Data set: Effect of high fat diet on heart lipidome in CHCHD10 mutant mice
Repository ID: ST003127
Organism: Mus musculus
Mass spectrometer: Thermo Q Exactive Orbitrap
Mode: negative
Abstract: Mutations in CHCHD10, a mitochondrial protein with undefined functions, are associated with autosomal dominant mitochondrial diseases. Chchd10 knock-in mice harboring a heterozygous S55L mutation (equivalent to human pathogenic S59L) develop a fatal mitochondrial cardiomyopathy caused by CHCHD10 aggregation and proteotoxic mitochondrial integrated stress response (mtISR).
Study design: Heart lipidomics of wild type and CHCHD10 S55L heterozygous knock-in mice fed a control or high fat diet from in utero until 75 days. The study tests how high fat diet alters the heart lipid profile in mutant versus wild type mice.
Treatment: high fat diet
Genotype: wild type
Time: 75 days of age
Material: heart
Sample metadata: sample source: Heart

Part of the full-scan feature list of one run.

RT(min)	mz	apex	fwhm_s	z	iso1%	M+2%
27.44	606.8710	3.7e4	6	-	-	-
27.44	854.8334	3.7e4	5	-	-	-
27.44	841.8001	3.6e4	10	-	-	-
27.44	1002.7771	3.6e4	9	1	70	-
27.46	604.8733	5.1e5	9	-	-	-
27.46	536.8854	4.4e5	9	-	-	-
27.46	672.8612	4.0e5	7	-	-	-
27.46	740.8488	3.5e5	7	-	-	-
27.46	468.8977	2.6e5	10	-	-	-
27.46	400.9101	1.3e5	10	-	-	-
27.46	688.8349	1.2e5	7	-	-	-
27.46	756.8223	1.1e5	9	-	-	-
27.46	620.8472	9.5e4	10	-	-	-
27.46	332.9227	9.1e4	11	-	-	-
27.46	553.8762	8.2e4	12	-	-	-
27.46	824.8102	8.1e4	7	-	-	-
27.46	378.9193	7.6e4	10	-	-	-
27.46	446.9070	7.5e4	7	-	-	-
27.46	892.8007	6.9e4	9	-	-	-
27.46	960.7868	6.2e4	7	-	-	-
27.46	798.8117	5.9e4	11	-	-	-
27.46	1475.9966	5.8e4	16	-	-	-
27.46	485.8883	5.4e4	15	-	-	-
27.46	760.8458	4.5e4	5	-	-	-
27.46	1028.7750	4.3e4	7	1	91	-
27.46	685.8407	4.1e4	7	-	-	-
27.46	532.8673	3.9e4	7	-	-	-
27.46	598.8560	3.8e4	7	-	-	-
27.46	264.9349	3.6e4	12	-	-	-
27.48	552.8594	8.6e4	10	-	-	-
27.48	692.8571	6.6e4	7	-	-	-
27.48	934.7887	5.4e4	10	-	-	-
27.48	766.8611	5.2e4	11	-	-	-
27.48	834.8486	4.8e4	9	-	-	-
27.48	484.8720	4.2e4	10	-	-	-
27.48	396.8916	4.2e4	13	-	-	-
27.50	624.8700	7.7e4	9	-	-	-
27.50	556.8821	6.4e4	10	-	-	-
27.50	866.8013	6.2e4	11	-	-	-
27.50	698.8740	5.0e4	12	-	-	-
27.50	630.8879	5.0e4	9	-	-	-
27.50	882.7786	4.8e4	9	1	42	-
27.50	814.7897	4.2e4	9	-	-	-
27.50	950.7657	4.2e4	7	-	-	-
27.50	734.8466	4.2e4	5	-	-	-
27.50	746.8048	4.1e4	11	-	-	-
27.50	390.8924	4.1e4	12	-	-	-
27.50	678.8174	4.0e4	11	-	-	-
27.50	640.8438	3.7e4	10	-	-	-
27.50	572.8559	3.6e4	10	-	-	-
27.52	526.8701	5.7e4	10	-	-	-
27.52	458.8808	5.0e4	11	-	-	-
27.52	322.9051	4.8e4	12	-	-	-
27.52	594.8569	4.6e4	7	-	-	-
27.52	488.8944	3.8e4	16	-	-	-
27.52	542.8424	3.6e4	9	-	-	-
27.54	766.5418	2.6e5	12	1	55	15
27.54	790.5418	2.6e5	7	1	50	30
27.54	854.5945	2.2e5	7	1	48	22
27.54	878.5948	1.5e5	7	1	57	-
27.54	830.5947	1.5e5	6	1	37	-
27.54	885.5527	1.3e5	10	1	49	21
27.54	804.5790	1.2e5	6	1	60	17
27.54	774.5468	1.2e5	11	1	54	30
27.54	832.6100	1.2e5	6	1	42	-
27.54	826.5636	1.0e5	9	1	55	-
27.54	746.5156	8.4e4	9	-	-	-
27.54	802.5633	8.3e4	7	1	60	-
27.54	834.5312	8.1e4	19	1	44	-
27.54	747.5207	6.9e4	6	1	53	-
27.54	762.5106	5.8e4	9	1	50	-
27.54	828.5777	5.1e4	7	1	48	-
27.54	750.5469	5.1e4	6	1	37	-
27.54	788.5230	4.9e4	7	-	-	-
27.54	764.5253	4.4e4	6	1	59	-
27.54	742.5419	4.3e4	7	1	52	-
27.54	592.5305	4.1e4	6	-	-	-
27.54	254.9175	4.1e4	14	-	-	-
27.56	852.5765	5.8e4	9	1	58	-
27.62	850.5631	1.5e5	14	1	54	-
27.64	336.9425	3.7e4	16	-	-	-
27.71	310.9319	4.4e4	90	-	-	-
27.73	414.0444	4.1e4	26	-	-	-
27.75	346.0567	1.9e5	40	1	13	-
27.77	354.0623	7.4e4	25	1	15	-
27.79	347.0409	6.1e4	55	-	-	-
27.92	850.5634	1.2e5	8	1	50	-
27.92	854.5946	7.8e4	6	1	54	20
27.92	878.5948	6.6e4	6	1	45	-
27.92	766.5418	5.4e4	10	1	47	16
27.92	826.5637	5.4e4	6	1	50	-
27.92	804.5791	4.9e4	6	1	50	-
27.92	802.5631	3.7e4	8	1	38	-
27.94	790.5420	6.9e4	8	1	46	30
28.69	476.8613	5.3e4	51	-	-	-
28.74	310.8809	3.8e4	63	-	-	-
28.82	1447.9695	4.9e4	23	1	87	72
28.84	242.9441	6.2e4	88	-	-	-
28.86	434.8730	6.0e4	57	-	-	-
28.88	414.8909	5.1e4	64	-	-	-
28.97	372.9024	5.9e4	59	-	-	-
28.99	321.9049	5.1e4	61	-	-	-
29.07	544.8491	3.6e4	57	-	-	-
29.09	304.9148	2.5e5	63	-	-	-
